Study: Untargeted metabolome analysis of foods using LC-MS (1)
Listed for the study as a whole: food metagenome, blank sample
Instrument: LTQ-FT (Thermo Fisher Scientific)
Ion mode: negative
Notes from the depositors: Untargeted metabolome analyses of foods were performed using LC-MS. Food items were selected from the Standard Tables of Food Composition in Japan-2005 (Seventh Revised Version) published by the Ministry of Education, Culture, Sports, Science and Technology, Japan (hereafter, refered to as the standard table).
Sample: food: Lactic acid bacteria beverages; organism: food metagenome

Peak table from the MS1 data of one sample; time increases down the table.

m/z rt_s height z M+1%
841.132 2204 3.9e3 - -
996.602 2204 3.8e3 - -
1109.497 2204 3.8e3 - -
516.233 2204 3.7e3 - -
1320.595 2204 3.6e3 - -
1201.586 2204 3.5e3 1 88
161.045 2204 3.5e3 - -
225.062 2206 2.3e4 1 8
944.461 2206 1.8e4 1 48
690.514 2206 1.4e4 - -
341.109 2206 9.2e3 - -
1348.939 2206 5.2e3 - -
940.454 2206 4.8e3 - -
1343.899 2206 4.7e3 - -
488.262 2206 4.6e3 - -
480.493 2206 4.5e3 - -
973.476 2206 4.2e3 - -
1354.020 2206 4.1e3 - -
986.405 2206 4.1e3 - -
1129.424 2206 4.1e3 - -
394.596 2206 4.0e3 - -
424.949 2206 3.9e3 - -
1039.471 2206 3.8e3 1 58
562.515 2206 3.7e3 - -
677.747 2206 3.5e3 - -
976.476 2209 1.1e4 - -
640.332 2209 9.8e3 - -
690.523 2209 9.2e3 - -
613.797 2209 8.4e3 - -
1380.996 2209 7.2e3 - -
552.418 2209 6.0e3 - -
394.586 2209 5.7e3 - -
424.939 2209 5.2e3 - -
1166.497 2209 3.9e3 2 115
220.065 2209 3.8e3 - -
460.351 2209 3.7e3 - -
1084.558 2209 3.5e3 - -
696.825 2211 1.5e4 2 69
1394.661 2211 1.4e4 1 52
1302.656 2211 6.6e3 - -
